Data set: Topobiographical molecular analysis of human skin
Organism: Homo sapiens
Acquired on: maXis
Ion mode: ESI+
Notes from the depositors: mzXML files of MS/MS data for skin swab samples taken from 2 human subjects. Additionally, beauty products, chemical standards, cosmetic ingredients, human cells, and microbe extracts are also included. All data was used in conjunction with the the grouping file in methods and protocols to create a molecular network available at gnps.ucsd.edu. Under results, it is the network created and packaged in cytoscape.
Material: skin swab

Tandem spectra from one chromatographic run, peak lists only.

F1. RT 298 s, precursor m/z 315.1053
mz: 105.0317 106.0324 109.0632 114.0226 136.1199 137.1262 141.0748 149.0581 149.1329 150.0640 151.1085 155.1035 175.1364 177.0881 178.9984 214.1183 221.0302 229.1793 243.1343 264.1643 271.1836 279.1906 281.1780 294.0779 295.1767 296.1887 298.2074 299.1351 313.1652 313.2659
I(rel): 45 5 6 8 6 6 6 100 6 6 5 6 6 10 11 6 6 6 7 5 5 4 6 6 6 6 9 6 12 6

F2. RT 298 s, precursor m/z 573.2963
mz: 91.0517 99.0831 119.0878 123.0764 125.0925 135.0781 146.0726 149.0965 160.1153 171.1157 187.0895 217.1194 231.0612 234.0689 239.1577 261.1077 262.1076 279.1868 285.1391 309.2008 323.1427 330.2181 333.1670 335.2118 337.0997 352.8969 365.1327 378.1863 413.2181 418.2286 472.6951 472.9502 511.2158 521.3499 535.2308 573.2901
I(rel): 9 12 8 19 8 10 9 11 9 9 9 10 9 9 8 45 10 9 11 10 11 9 9 9 100 9 24 9 13 9 9 9 10 9 10 9

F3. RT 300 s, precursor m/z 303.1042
mz: 113.0565 128.9812 153.0552 153.9543 164.0843 174.9891 178.0877 183.0137 185.0014 273.0924 277.0393 299.0423
I(rel): 49 63 56 63 46 100 46 56 46 54 49 46

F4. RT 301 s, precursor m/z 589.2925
mz: 107.0811 109.0279 111.0790 125.0949 153.0921 157.0797 190.1092 213.1109 214.1150 227.1231 228.1274 246.1305 256.1698 261.1115 273.1844 351.2163 363.4282 383.2051 384.2038 397.2197 401.2137 402.2168 403.2231 411.0547 415.2280 416.2336 417.1882 535.2880 553.2985 554.3024 555.3134 571.3085 572.3176 573.3145 587.3172 589.2916
I(rel): 12 9 14 14 9 13 10 38 13 81 12 9 10 14 15 9 21 32 18 32 100 24 19 11 29 26 9 15 62 17 11 66 28 9 12 9

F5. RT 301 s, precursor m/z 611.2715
mz: 125.0956 135.0365 139.0747 149.0916 183.0594 189.0881 194.0744 197.1302 202.0992 209.0544 223.0981 227.1251 229.0739 233.0813 235.0585 245.0009 263.1505 267.1539 275.0343 315.1124 333.1945 337.1044 348.1880 371.1744 390.7148 423.2009 435.0856 442.6576 448.2005 459.1769 505.1382 567.2113 576.3677 591.0224 609.2916 609.3804
I(rel): 67 58 64 61 64 64 61 61 58 58 58 58 67 58 61 61 61 64 61 67 78 97 64 61 69 72 64 69 78 64 64 61 72 64 75 100

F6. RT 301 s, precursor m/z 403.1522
mz: 121.0244 162.1013 163.0710 163.1484 179.1372 188.0970 195.1061 197.0242 201.1015 225.1429 230.1192 233.1177 243.0722 245.1410 251.1163 277.2114 289.1007 303.1198 312.9843 313.1391 314.6855 319.1913 337.0890 341.0685 343.2235 345.2043 365.1308 391.6743 401.1029 401.2153 401.2654
I(rel): 36 46 37 37 36 41 39 36 59 37 37 48 41 36 36 36 37 43 41 37 34 34 37 34 36 43 30 34 34 100 29

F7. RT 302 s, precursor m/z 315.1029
mz: 105.0320 106.0365 109.1005 111.0404 123.0803 133.0913 137.0889 137.1308 149.0582 149.0916 150.0594 152.0679 163.0732 171.1365 175.1535 177.0876 181.0823 215.0181 232.0837 241.1202 243.2024 245.2259 251.0942 261.2191 270.0617 272.0879 278.0694 279.2291 280.2317 281.2081 313.1605
I(rel): 35 5 6 5 6 5 6 6 100 7 6 7 6 6 4 7 5 5 6 6 7 5 7 11 6 5 6 7 5 5 14

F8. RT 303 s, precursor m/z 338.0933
mz: 119.0140 119.0813 139.1030 150.9960 151.1035 155.1045 186.1090 257.1348 266.1001 273.0365 277.2147 294.2448 296.0414 296.9384 304.1626 305.1690 319.1806 335.1719 336.2159
I(rel): 72 66 72 72 72 83 66 90 76 76 72 72 69 66 66 66 100 52 93

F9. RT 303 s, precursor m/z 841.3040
mz: 105.0716 107.0461 117.0678 129.0636 141.0677 168.0883 183.1079 195.1167 196.1238 201.0858 216.1157 221.1303 225.0833 231.1186 231.1700 277.2578 279.1694 281.1493 339.1955 343.1462 345.0935 357.2088 397.7374 422.2002 427.1926 539.3229 541.2316 542.2484 555.0092 597.0068 721.2841 733.7449 758.7711 761.8245 781.3188 838.3885
I(rel): 75 47 37 68 42 35 38 47 35 43 42 100 45 70 40 40 70 42 67 40 43 37 55 42 37 57 37 43 40 45 43 38 37 38 42 57

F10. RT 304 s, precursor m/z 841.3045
mz: 105.0723 107.0840 131.0838 137.0945 141.0676 173.1241 180.0964 181.1037 184.0938 194.1054 195.1152 200.1115 221.1359 222.1340 226.1224 236.1051 257.0679 273.1383 275.1595 279.1677 318.9568 331.0025 415.0914 421.2141 435.2307 463.2930 481.2059 482.2248 496.1832 499.3059 541.2484 546.1594 671.2526 702.3513 775.8820 839.4573
I(rel): 57 66 64 41 43 75 45 45 39 46 54 39 100 73 54 41 41 41 41 73 43 39 41 39 45 46 39 39 41 39 87 43 43 43 46 48

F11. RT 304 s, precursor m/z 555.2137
mz: 105.0676 108.0523 123.0758 131.0841 133.0982 139.0442 156.0955 189.1209 193.0758 211.1322 219.1660 228.1360 241.1078 243.1280 251.1982 256.1093 287.1097 323.2355 329.2324 330.2072 349.2313 353.2368 361.1651 367.2396 389.6701 418.1430 462.7026 475.2487 477.3314 493.1454 495.2052 505.3035 521.2256 523.3611 537.3493 543.7645
I(rel): 100 51 51 63 60 60 51 51 49 51 53 74 49 81 51 63 53 49 47 47 72 47 51 98 47 51 47 60 56 51 49 49 56 98 56 49

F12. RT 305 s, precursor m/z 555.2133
mz: 107.0831 115.0523 117.0699 119.0856 131.0793 132.0931 143.1057 165.1147 169.0827 197.0129 209.1550 211.1119 219.1424 222.9941 225.1339 227.1261 229.1430 275.2015 277.2146 289.1683 293.2000 295.1811 306.0900 311.1895 337.1217 351.2590 365.1260 369.2283 411.2884 474.9755 487.1415 501.3203 519.3299 523.3654 537.3364 553.3007
I(rel): 58 55 52 70 100 62 62 65 58 52 58 52 70 75 58 85 70 55 62 55 62 52 58 58 77 67 52 82 60 72 62 67 55 62 55 95

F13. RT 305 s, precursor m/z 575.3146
mz: 97.0649 107.0832 125.0918 127.0735 135.0796 153.0864 159.0628 171.0988 189.1080 227.1234 245.1389 261.1096 313.1978 337.1021 338.1070 339.0995 350.2314 365.1344 366.1311 369.2250 370.2253 387.2351 388.2370 397.2225 415.2301 416.2333 455.2633 456.2744 537.3439 539.3218 540.3235 555.3427 557.3289 558.3375 573.3279 575.3115
I(rel): 9 16 27 9 15 27 9 19 15 80 28 35 13 66 27 12 10 22 13 61 9 82 20 11 59 28 33 10 13 45 13 32 100 34 13 18

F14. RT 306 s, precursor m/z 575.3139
mz: 107.0828 108.0523 125.0932 135.1142 153.0871 171.0974 227.1250 228.1303 243.1620 245.1337 246.1405 261.1086 337.1017 338.1077 365.1358 366.1333 369.2265 370.2318 387.2359 388.2400 397.2205 399.2329 399.2971 415.2296 416.2364 417.2328 537.3455 539.3183 540.3211 541.3219 555.3521 556.3506 557.3297 558.3358 573.3098 575.3173
I(rel): 11 10 13 14 13 12 82 32 10 30 12 40 87 25 24 13 85 14 100 25 26 17 10 91 28 14 12 68 30 23 13 10 92 18 11 17

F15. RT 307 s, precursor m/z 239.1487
mz: 97.0982 105.0319 106.0344 113.0544 113.9652 117.0936 121.1031 125.0934 136.0456 137.1308 139.0729 155.0663 161.1231 163.0725 164.0759 165.0636 178.9908 181.0836 181.1197 183.1051 185.1311 194.0799 195.1171 197.0074 206.0869 220.0292 222.1340 223.1516 229.0889 235.0206
I(rel): 9 58 6 9 7 7 6 7 6 6 16 7 10 100 31 6 9 6 7 7 8 7 7 7 13 6 8 7 8 8

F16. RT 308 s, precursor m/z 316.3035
mz: 97.0982 105.0314 106.0366 106.0856 111.1116 116.0568 119.0856 131.0873 137.1354 139.1075 149.0572 150.0615 151.0693 155.1084 165.1275 166.0485 167.0338 177.0873 178.0584 178.0902 183.1374 211.1148 216.0513 243.0815 256.2716 261.0326 261.1048 261.2189 277.0359 277.1816 279.2325 280.2318 295.0844 296.1338 297.2445 299.1763
I(rel): 6 34 4 5 5 4 6 6 4 5 100 13 4 5 6 6 5 4 5 4 7 4 5 4 5 4 5 5 4 4 8 14 6 5 7 4

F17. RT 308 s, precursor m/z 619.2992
mz: 101.0574 107.0872 111.0424 116.0440 125.1023 129.0526 201.1103 202.1140 223.1486 227.1239 227.1610 273.1686 274.1730 298.1215 329.1567 337.1022 339.0446 401.2158 402.2139 403.2154 411.2330 412.4303 415.2300 429.2431 473.2701 474.2789 491.2899 529.2617 530.2574 599.3344 600.3436 601.3210 602.3229 602.4647 603.3267 616.3542
I(rel): 16 6 30 6 6 19 100 13 5 9 6 36 15 6 11 11 6 88 29 7 14 6 8 7 17 8 8 11 9 11 8 99 45 6 19 8

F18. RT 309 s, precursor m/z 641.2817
mz: 105.0316 107.0832 109.0237 109.0590 111.0411 111.0802 131.0851 135.1104 178.9111 201.1094 208.0954 211.1293 223.0595 237.1419 240.1303 241.0307 257.9740 273.1711 323.1498 329.1345 331.2268 339.0777 350.1571 359.1692 399.2694 413.2181 434.1737 437.2157 495.2361 570.5497 578.3599 603.3278 604.4185 616.8333 621.4290 639.2985
I(rel): 21 23 22 22 29 32 22 22 21 49 22 23 24 24 28 21 27 29 22 65 24 24 23 27 24 31 22 22 34 33 23 35 24 29 23 100

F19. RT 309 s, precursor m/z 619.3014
mz: 101.0574 111.0439 125.0890 129.0551 130.0605 143.1058 201.1104 202.1114 217.1388 227.1259 245.1410 247.0748 250.0683 268.0040 273.1668 305.1684 337.1048 347.1093 355.1713 365.1308 368.6966 381.1886 393.2222 401.2148 402.2200 434.7373 455.2488 473.2729 474.2744 529.2629 541.2682 601.3179 602.3217 603.3141 617.3447 617.4120
I(rel): 13 42 9 16 7 8 90 11 8 19 8 7 7 7 28 17 17 8 8 11 10 7 9 56 40 12 8 46 11 14 8 100 31 11 15 9

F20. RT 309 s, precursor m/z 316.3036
mz: 104.9501 105.0330 106.0385 113.0946 114.0926 119.8462 125.0979 147.0377 149.0585 150.0608 172.1289 177.0910 199.1340 199.1761 207.0671 215.0302 225.1638 227.0532 235.0768 261.1065 273.1778 277.0580 279.2393 281.2446 294.9513 314.2061 314.3133
I(rel): 6 43 7 6 6 6 6 6 100 12 6 11 5 6 5 5 5 7 6 7 6 4 5 5 5 5 5

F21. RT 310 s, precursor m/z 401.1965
mz: 101.0572 105.0703 111.0426 129.0515 183.0995 201.1101 202.1125 203.1132 255.1562 273.1680 274.1707
I(rel): 14 5 28 6 20 100 11 5 31 28 6

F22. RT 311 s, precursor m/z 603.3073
mz: 95.0850 98.1019 107.0839 111.0760 117.0669 125.0946 153.0862 169.0983 171.1015 201.2042 227.0232 227.1256 228.1265 249.1667 278.2152 312.1512 338.1775 365.1318 366.1370 367.1481 379.2125 383.2330 397.2192 398.2223 401.2083 415.2308 416.2322 417.2394 418.2367 420.1985 549.3050 567.3153 568.3195 585.3257 586.3260 600.4557
I(rel): 4 5 3 7 7 10 6 3 3 3 3 59 10 3 3 3 3 14 3 3 9 3 40 9 4 100 23 14 6 3 16 35 14 36 13 4

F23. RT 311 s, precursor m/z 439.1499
mz: 143.0795 173.1241 182.0547 185.0608 221.1395 229.1490 235.1468 257.0999 261.0647 274.1677 285.1893 312.0985 314.1566 320.6634 321.1300 328.1294 396.1528 407.3224 436.0574 437.1947 437.2789
I(rel): 73 73 67 67 67 70 73 63 70 67 73 70 80 90 100 73 70 63 53 63 53

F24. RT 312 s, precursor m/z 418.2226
mz: 101.0580 109.0997 111.0418 112.0438 163.0849 183.0994 195.1227 201.1104 255.1568 270.1368 343.1645 401.2144 402.2186 403.2199 404.2231 415.1729
I(rel): 4 2 11 1 1 2 1 6 2 1 1 100 20 4 1 2

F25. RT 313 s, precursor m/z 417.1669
mz: 99.0435 101.0574 105.0301 111.0393 118.8580 129.0558 137.0959 149.0212 150.0959 151.0669 159.0654 165.9948 177.0882 181.1171 188.0698 193.9359 195.1255 223.1279 231.1307 255.1526 273.1673 275.1761 282.1122 288.1652 289.1380 308.9596 314.1251 333.1909 345.1316 366.1927 370.0454 373.0807 399.2418 401.2147 402.2195 414.2737
I(rel): 5 8 7 5 5 6 5 6 5 6 6 5 14 5 5 5 5 7 5 5 8 5 5 6 6 5 5 5 7 6 6 5 14 100 22 7

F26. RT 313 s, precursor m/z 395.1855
mz: 93.0688 101.0595 105.0319 107.0852 111.0413 123.0403 127.1005 129.0513 135.1151 152.1048 175.1443 177.0891 178.0925 179.1133 183.0986 184.1371 185.1150 195.0983 197.1079 201.1106 202.1131 209.1465 225.1109 261.1066 267.1552 273.1689 274.1119 274.1704 288.1045 305.1438 306.1145 351.1884 359.1843 359.2142 377.1952 393.1868
I(rel): 1 2 20 1 2 5 2 7 1 2 1 100 13 2 2 2 2 3 2 13 5 1 2 2 2 11 2 4 2 3 1 2 2 1 5 2

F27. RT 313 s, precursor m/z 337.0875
mz: 105.0663 107.0688 125.0534 155.1049 159.0328 177.0148 201.1084 214.1826 225.0833 237.1481 247.0842 247.1530 249.0130 279.1017 295.1186 300.1090 301.0742 301.1915 317.1805 335.2161
I(rel): 7 8 9 8 7 7 8 6 8 9 9 9 9 5 7 10 11 8 7 100

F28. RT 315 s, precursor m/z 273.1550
mz: 94.0333 101.0575 111.0428 112.0464 118.1092 121.0616 123.0781 129.0529 130.0560 137.0929 145.1205 147.0627 155.1010 163.1357 165.0903 182.8927 183.0997 184.1034 201.1097 202.1121 203.1095
I(rel): 6 20 75 5 5 5 6 80 6 5 5 4 10 5 7 5 46 7 100 14 6

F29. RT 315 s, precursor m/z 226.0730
mz: 105.0319 122.0699 129.0224 138.9879 139.0055 141.0218 147.0313 148.0375 151.0082 151.1035 157.0154 159.0320 160.9894 166.9966 174.0750 177.0433 179.0005 185.0089 186.9548 188.0316 190.0544 195.0533 199.0610 203.0168 215.0235 217.0833 218.0829 221.1011 224.1119 224.1744
I(rel): 100 15 25 16 15 61 23 19 15 15 22 18 18 23 21 15 32 38 15 17 20 16 18 36 20 31 18 15 16 15

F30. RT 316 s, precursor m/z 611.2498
mz: 105.0332 106.0356 123.0435 151.1157 177.0877 178.0919 199.0610 217.0841 226.0839 226.1104 257.0653 273.1634 275.0760 276.0786 323.1068 345.0976 361.0950 362.0948 364.1175 379.1075 397.1111 403.1403 404.1571 412.2042 414.1782 414.6788 415.1812 415.6799 416.1724 417.1851 433.1513 434.1444 439.1693 451.1584 575.3704 609.3258
I(rel): 6 4 3 3 26 8 3 3 3 3 8 4 14 4 3 9 11 3 3 10 4 4 4 3 100 48 11 5 4 5 4 5 4 6 3 5

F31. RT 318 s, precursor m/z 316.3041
mz: 105.0311 106.0350 106.0843 123.1133 137.1098 141.1290 149.0587 150.0604 150.0837 151.0717 161.1332 163.0747 165.0892 177.0884 192.9791 195.0450 199.0666 203.1293 204.0825 216.1156 221.1809 225.0952 226.0830 237.0562 239.1054 240.0809 252.0844 255.2271 256.0838 256.2363 274.1266 278.2153 292.0560 296.2865 299.3173 301.1396
I(rel): 31 6 9 4 3 4 100 17 3 3 3 5 4 15 4 4 4 4 4 5 3 4 5 5 4 3 3 27 4 7 4 4 4 3 5 4

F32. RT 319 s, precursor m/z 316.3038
mz: 91.0555 99.0395 105.0322 106.0836 111.0823 123.1575 137.0888 137.1308 141.0700 149.0579 150.0603 150.1348 151.0589 169.0673 172.9855 177.0885 178.0982 193.1006 201.0491 222.1103 226.0836 227.1011 235.1072 245.0711 247.0029 249.1131 255.2319 257.1667 261.2157 271.9305 281.2545 293.0149 295.1561 296.1817 309.1377 313.1110
I(rel): 3 2 15 8 3 3 3 4 3 100 9 3 5 3 3 4 3 3 3 3 4 3 4 3 3 3 8 3 3 3 3 3 3 3 3 3

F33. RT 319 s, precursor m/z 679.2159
mz: 115.0545 127.0735 165.1224 175.1153 178.9976 189.0881 199.1592 227.1371 235.1346 250.0431 253.1746 256.0457 261.1000 272.0256 279.1978 285.0148 291.8352 300.9891 337.1023 338.1074 362.2390 365.1335 366.1395 367.2151 389.7211 416.1898 422.2266 436.7418 472.3535 529.1215 552.7163 580.1732 609.3799 647.2761 665.3903 677.3882
I(rel): 5 5 5 5 5 5 5 7 5 6 5 4 5 5 5 5 4 6 63 14 5 100 24 6 5 4 5 4 4 5 6 5 5 5 6 5

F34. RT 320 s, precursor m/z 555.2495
mz: 101.0560 107.0832 109.0985 110.1059 111.0446 133.0661 149.1280 153.0896 155.1060 179.1346 191.0782 195.1533 225.1251 227.1271 227.2031 228.1330 235.1622 249.0978 251.1416 255.1526 276.1631 283.1863 295.1494 311.1686 335.1172 337.1037 361.2446 373.2267 375.2382 387.9532 398.1500 496.1746 502.3539 523.3586 525.1048 537.3230
I(rel): 62 95 62 62 50 52 55 50 50 52 52 60 88 81 62 100 64 69 57 50 50 62 55 52 64 55 55 50 57 50 52 52 50 88 69 93

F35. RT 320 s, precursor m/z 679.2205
mz: 106.0836 108.0916 151.1085 153.0011 153.1142 161.1282 163.0697 164.1149 174.1013 175.1127 223.1219 227.1432 239.0286 241.1296 243.0971 245.1379 269.1461 295.0811 316.1156 332.6867 333.2490 336.2229 337.1023 338.1048 339.1034 365.1329 366.1349 367.1374 369.2504 371.1592 378.2134 416.0642 491.1476 581.1940 629.4442 660.4025
I(rel): 5 5 4 4 4 5 5 4 4 4 4 4 4 4 4 5 4 4 5 4 5 4 70 12 5 100 19 23 6 4 5 5 4 6 4 6

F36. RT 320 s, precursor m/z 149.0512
mz: 104.9725 105.0320 106.0345
I(rel): 10 100 15

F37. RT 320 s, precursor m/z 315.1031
mz: 105.0318 106.0364 107.0112 109.1014 111.0513 123.1156 147.1125 149.0581 150.0620 161.1390 163.0729 177.0861 179.0016 195.1401 198.1449 218.1166 219.0307 226.1195 239.0594 245.2220 263.2409 265.0116 267.1942 267.2300 268.2580 271.0919 277.2159 298.2555 313.1602 313.3225
I(rel): 24 5 2 2 2 1 2 100 10 2 1 1 2 1 2 2 1 2 2 1 2 2 1 2 1 1 2 2 2 2

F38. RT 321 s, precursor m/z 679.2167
mz: 107.0461 149.0625 152.0802 155.0985 164.0715 188.0915 198.0441 209.1810 227.1251 229.0197 230.0891 237.1787 247.1279 268.0463 283.0680 298.1971 337.1006 338.1037 341.2595 363.1848 365.1332 365.2017 366.1351 367.1417 368.6989 385.1763 451.3291 460.2256 509.2217 510.3080 511.7552 514.7595 521.2438 525.2277 525.2869 677.3676
I(rel): 3 6 3 3 5 3 4 3 5 3 3 3 3 3 4 3 56 16 3 3 100 7 30 7 3 4 3 3 3 3 3 4 4 3 3 5

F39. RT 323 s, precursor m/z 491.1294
mz: 105.0316 149.0582 150.0614 160.9877 178.9989 197.0085 249.0414 267.0519 285.0605 334.0943 335.0972 336.0894 345.0635 371.0783 372.0801 389.0875 475.1040 476.1063
I(rel): 9 12 2 2 1 2 3 5 2 100 8 2 1 6 1 3 14 4

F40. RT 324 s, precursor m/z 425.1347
mz: 95.0792 109.0652 121.0638 137.0609 140.9779 149.0593 163.1128 179.1053 193.0800 213.0518 222.1607 239.0654 243.1001 251.2392 257.1572 273.1670 291.0424 294.0198 321.1300 324.0183 335.0843 351.2124 374.2835 378.0354 389.2190 393.1940 400.0683 405.2586 407.2101 407.9527 409.2468 422.2756 423.1944 423.2371
I(rel): 51 61 46 46 54 100 51 56 66 66 51 51 54 46 54 76 95 46 46 49 51 41 49 46 51 34 51 56 54 51 56 80 76 95
